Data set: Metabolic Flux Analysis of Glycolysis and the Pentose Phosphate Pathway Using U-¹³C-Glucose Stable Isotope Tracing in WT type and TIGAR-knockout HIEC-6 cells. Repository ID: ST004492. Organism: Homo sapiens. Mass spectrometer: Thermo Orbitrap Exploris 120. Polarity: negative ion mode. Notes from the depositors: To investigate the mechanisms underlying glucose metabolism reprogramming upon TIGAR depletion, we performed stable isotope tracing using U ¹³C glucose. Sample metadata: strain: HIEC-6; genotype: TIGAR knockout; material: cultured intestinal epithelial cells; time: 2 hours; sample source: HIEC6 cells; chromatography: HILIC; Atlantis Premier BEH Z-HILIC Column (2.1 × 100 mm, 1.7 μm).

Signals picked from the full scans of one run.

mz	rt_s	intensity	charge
178.984	267	4.5e5	-
236.953	267	4.1e5	-
672.008	267	3.2e5	1
221.031	267	9.4e5	-
171.039	267	8.9e5	-
119.017	267	6.9e5	-
566.043	267	4.5e5	1
648.046	267	3.5e5	1
249.987	267	2.3e5	-
496.993	267	1.8e5	1
196.994	268	1.1e6	-
128.035	268	7.1e5	-
320.034	268	6.9e5	1
402.037	268	6.6e5	1
115.921	268	5.4e5	-
484.040	268	5.1e5	1
238.031	268	4.3e5	-
159.002	268	4.1e5	-
189.966	268	3.6e5	-
261.053	268	3.2e5	-
146.966	268	3.1e5	-
581.054	268	2.5e5	-
417.048	268	2.5e5	-
192.911	268	2.4e5	-
663.057	268	2.2e5	-
499.051	268	2.2e5	-
769.022	268	1.8e5	-
256.961	268	1.7e5	-
154.947	268	1.7e6	-
172.958	268	1.3e6	-
117.929	268	7.7e5	-
215.065	268	6.6e5	-
203.029	268	6.6e5	-
195.906	268	6.1e5	1
272.883	268	4.9e5	-
250.985	268	3.6e5	-
314.930	268	2.4e5	-
208.974	268	2.3e5	-
335.045	268	2.0e5	-
191.961	268	1.8e5	-
176.895	268	1.8e5	-
265.995	268	1.8e5	-
195.051	268	1.4e6	1
88.040	268	1.1e6	1
89.024	268	4.5e5	-
83.025	268	2.9e5	-
232.925	268	2.6e5	-
259.091	268	2.6e5	-
256.091	268	1.7e5	-
167.044	269	1.3e6	-
487.178	269	5.4e5	-
257.075	269	2.6e5	-
570.088	269	2.4e5	-
298.130	269	2.2e5	-
428.064	269	1.7e5	-
332.090	269	1.0e6	1
251.063	269	3.0e5	-
258.987	269	3.0e5	-
205.018	269	3.0e5	-
656.136	269	2.1e5	-
406.082	269	2.1e5	-
488.085	269	2.1e5	-
555.077	269	1.9e5	-
495.056	269	1.9e5	-
167.044	269	1.7e6	-
322.113	269	9.2e5	1
203.020	269	8.1e5	-
253.086	269	3.6e5	-
269.088	269	2.9e5	-
809.176	269	2.2e5	-
277.011	269	2.1e5	-
581.104	269	1.8e5	-
574.133	269	1.8e5	-
295.102	269	3.2e5	-
495.115	270	2.1e5	-
314.110	270	1.4e6	-
563.167	270	1.4e6	1
84.045	270	1.3e6	-
203.087	270	1.2e6	-
125.036	270	1.0e6	-
201.071	270	7.5e5	1
99.056	270	3.8e5	-
199.986	270	3.5e5	-
349.046	270	3.0e5	-
132.923	270	2.5e5	-
671.197	270	2.4e5	-
98.939	270	2.1e5	-
539.123	270	1.9e5	-
707.174	270	1.9e5	-
86.025	270	1.8e5	-
78.279	270	1.8e5	-
146.059	270	1.5e6	1
817.266	270	1.5e6	1
244.974	270	1.3e6	-
731.218	270	9.5e5	1
347.051	270	7.8e5	-
985.317	270	7.7e5	1
899.269	270	5.3e5	-
101.934	270	5.1e5	-
262.001	270	5.0e5	-
82.030	270	4.7e5	-
661.171	270	4.1e5	-
330.024	270	4.1e5	-
662.169	270	3.2e5	-
203.022	270	3.1e5	-
503.146	270	2.7e5	-
116.921	270	2.1e5	-
516.100	270	2.0e5	-
665.189	270	1.8e5	-
875.224	270	1.7e5	-
182.987	270	1.7e6	-
101.072	270	1.6e6	-
348.048	270	8.1e5	1
99.950	270	7.0e5	-
493.120	270	6.0e5	-
99.926	270	5.1e5	-
813.221	270	4.3e5	-
200.997	270	3.8e5	-
164.976	270	2.8e5	-
829.222	270	2.3e5	1
839.247	270	1.7e5	-
395.116	271	1.3e6	1
494.117	271	8.1e5	-
329.087	271	3.4e5	-
237.091	271	2.8e5	-
585.149	271	2.6e5	-
107.025	271	1.9e5	-
117.929	271	9.3e5	-
477.119	271	7.1e5	-
130.087	271	3.6e5	-
98.025	271	3.1e5	-
417.098	271	2.9e5	-
155.066	271	2.3e5	-
900.272	271	2.1e5	-
243.976	271	1.7e6	1
645.170	271	7.4e5	1
335.095	271	3.3e5	-
261.003	271	3.1e5	-
981.271	271	2.7e5	-
895.224	271	2.1e5	-
100.934	272	1.4e6	-
559.122	272	4.8e5	-
309.068	272	4.1e5	1
727.173	272	3.9e5	1
753.199	272	1.8e5	-
168.989	272	5.2e5	-
228.068	272	4.3e5	-
641.125	272	3.4e5	-
667.152	272	2.2e5	-
114.949	272	6.1e5	-
391.071	272	4.9e5	1
331.050	272	3.2e5	-
581.104	272	2.7e5	-
117.929	272	1.2e6	-
100.934	272	1.0e6	-
413.053	272	4.8e5	-
249.047	272	4.4e5	-
495.056	272	3.8e5	-
555.077	272	3.1e5	-
499.101	272	2.8e5	1
723.128	272	2.3e5	-
201.025	273	8.6e5	-
473.074	273	3.5e5	-
577.059	273	2.4e5	-
154.947	273	7.4e5	-
118.927	273	4.4e5	-
508.010	273	1.9e5	-
172.958	273	4.8e5	-
637.080	273	2.4e5	1
178.984	273	2.0e5	-
719.083	273	1.8e5	-
146.065	273	1.5e6	-
176.895	273	4.4e5	-
196.994	273	3.5e5	-
232.925	273	2.5e5	-
743.045	273	1.7e5	-
195.906	274	1.4e6	1
272.883	274	1.1e6	-
469.029	274	5.0e5	-
314.930	274	4.3e5	1
273.883	274	2.3e5	-
196.903	274	2.2e5	-
146.966	274	2.0e5	-
236.953	274	9.7e5	-
114.934	274	9.1e5	-
317.977	274	5.3e5	-
481.983	274	5.2e5	-
192.911	274	5.0e5	-
118.927	274	4.5e5	-
238.913	274	4.1e5	-
656.996	274	2.4e5	1
134.895	274	2.3e5	-
237.953	274	2.2e5	-
218.942	274	2.0e5	-
574.993	274	1.9e5	1
305.023	274	1.5e6	1
223.020	274	1.1e6	1
387.026	274	1.1e6	1
159.939	274	8.8e5	-
172.958	274	5.7e5	-
551.032	274	4.5e5	1
399.980	274	4.2e5	-
142.925	274	4.1e5	-
480.985	274	3.2e5	-
633.036	274	2.9e5	1
156.945	274	2.7e5	-
398.982	274	2.5e5	-
492.990	274	1.9e5	-
410.987	274	1.8e5	-
160.936	274	1.8e6	-
154.947	274	9.3e5	-
563.986	274	1.8e5	-
128.035	275	1.2e6	-
161.936	275	2.3e5	-
114.949	275	6.2e5	-
316.979	275	2.4e5	-
645.014	275	2.3e5	-
481.008	275	3.6e5	-
399.005	275	3.5e5	-
234.999	275	3.1e5	-
563.011	275	3.0e5	-
644.129	275	2.7e5	1
253.144	275	2.6e5	-
108.029	275	1.7e5	-
270.135	275	1.7e5	-
562.126	276	4.9e5	1
217.003	276	4.2e5	-
216.099	276	2.5e5	-
597.062	276	2.2e5	-
286.102	276	1.6e6	1
128.035	276	1.4e6	-
89.024	276	8.3e5	-
114.949	276	6.5e5	-
164.039	276	6.3e5	-
173.093	276	5.7e5	1
175.072	276	5.4e5	-
190.986	276	2.5e5	-
139.043	276	2.5e5	-
178.072	276	2.1e5	-
203.029	276	2.0e5	-
402.165	276	1.8e6	1
195.051	276	1.7e6	-
480.123	276	6.7e5	1
209.155	276	5.9e5	-
259.091	276	4.3e5	-
819.229	276	4.2e5	-
492.079	276	2.3e5	-
374.031	276	2.3e5	-
324.083	276	1.9e5	-
152.996	276	1.0e6	-
737.226	276	9.4e5	1
78.959	276	6.8e5	-
375.154	276	5.2e5	1
319.091	276	4.1e5	-
299.102	276	3.1e5	-
197.022	276	3.0e5	-
574.105	276	2.4e5	-
137.036	276	2.2e5	-
428.109	276	2.2e5	-
677.204	276	2.1e5	1
131.046	277	1.8e6	1
573.219	277	1.5e6	1
171.006	277	1.2e6	-
655.223	277	1.0e6	1
175.072	277	7.1e5	-
245.090	277	6.1e5	-
912.325	277	4.9e5	1
299.097	277	3.8e5	-
257.043	277	3.4e5	-
253.009	277	3.3e5	-
92.034	277	2.9e5	-
135.030	277	2.6e5	-
283.264	277	2.6e5	-
433.055	277	2.4e5	-
78.958	277	2.2e5	-
244.167	277	2.0e5	-
595.201	277	1.9e5	-
403.195	277	1.7e5	-
256.095	277	1.7e5	-
168.043	277	6.9e5	-
378.152	277	6.5e5	1
830.322	277	5.9e5	1
113.036	277	5.8e5	-
292.072	277	3.0e5	-
114.020	277	2.9e5	-
243.077	277	2.7e5	-
189.013	277	2.7e5	-
994.328	277	2.6e5	1
388.149	277	2.6e5	-
165.040	277	2.5e5	-
656.108	277	2.5e5	1
317.002	277	1.9e5	-
271.001	277	4.8e5	-
228.064	277	2.6e5	-
293.176	277	2.1e5	-
319.127	277	1.9e5	-
186.038	277	7.4e5	-
784.150	277	1.8e5	1
258.071	278	1.6e6	1
72.009	278	8.6e5	-
291.063	278	2.7e5	-
144.028	278	3.4e5	-
122.072	278	3.5e5	-
268.041	278	2.6e5	-
298.031	278	1.8e5	-
145.062	279	1.7e6	-
118.051	279	7.6e5	-
232.057	279	3.2e5	-
281.087	279	1.0e6	1
446.152	279	5.1e5	1
220.974	279	4.6e5	-
107.045	279	3.8e5	-
201.049	279	2.7e5	-
115.921	279	2.4e5	-
72.009	279	1.2e6	-
234.070	279	7.3e5	1
219.976	279	4.0e5	-
350.044	279	3.3e5	-
264.998	279	3.1e5	-
371.038	279	2.4e5	-
395.066	279	2.2e5	1
293.087	279	1.9e5	-
559.072	279	1.9e5	-
440.088	279	1.8e5	-
265.995	279	3.7e5	-
146.940	279	1.7e5	-
100.934	280	4.7e5	-
477.069	280	3.1e5	-
217.064	280	1.8e5	-
604.094	280	1.7e5	-
144.944	280	3.6e5	-
522.090	280	2.2e5	-
105.039	280	9.7e5	-
432.048	280	3.3e5	1
221.972	280	1.9e5	-
161.994	280	5.1e5	-
176.895	280	2.6e5	-
514.051	281	2.7e5	-
377.086	281	1.8e5	-
186.038	281	1.8e6	-
596.054	281	2.2e5	-
163.991	281	1.9e5	-
192.911	282	6.1e5	-
176.895	282	4.7e5	-
105.039	282	3.5e5	-
196.903	282	2.5e5	-
146.966	282	1.9e5	-
266.909	282	1.9e5	-
177.903	282	1.7e5	-
195.906	282	1.8e6	-
118.927	282	4.6e5	-
191.984	282	6.1e5	-
161.046	282	2.3e5	-
273.883	282	2.1e5	-
272.883	283	9.1e5	-
114.934	283	7.4e5	-
278.981	283	1.6e6	1
74.025	283	1.2e6	-
215.033	283	5.9e5	1
161.046	283	4.5e5	-
239.077	283	4.5e5	-
242.960	283	1.9e5	-
87.009	283	1.9e5	-
134.895	284	1.5e6	-
308.099	284	2.4e5	-
284.920	284	1.8e5	-
180.078	284	4.3e5	-
172.109	284	1.3e6	-
343.123	285	1.2e6	1
462.108	285	3.6e5	1
558.215	285	2.5e5	-
104.035	285	1.2e6	-
87.056	285	5.9e5	-
199.072	285	5.5e5	-
334.035	285	5.0e5	-
274.058	285	3.9e5	-
333.038	285	3.4e5	1
484.090	285	3.3e5	1
701.197	285	1.8e5	-
172.109	285	1.7e6	1
489.125	285	1.6e6	1
127.051	285	9.0e5	1
238.081	285	6.5e5	1
180.078	285	6.4e5	1
159.939	285	6.2e5	-
380.105	285	4.4e5	1
537.190	285	4.2e5	1
320.084	285	4.1e5	-
619.193	285	3.0e5	1
694.275	285	2.4e5	-
497.044	285	2.1e5	-
356.017	285	1.8e5	-
626.115	285	1.8e5	-
217.096	285	1.0e6	1
201.071	285	5.0e5	1
280.003	285	2.1e5	-
384.172	286	1.2e6	1
202.079	286	1.2e6	-
317.024	286	8.0e5	1
114.949	286	6.4e5	-
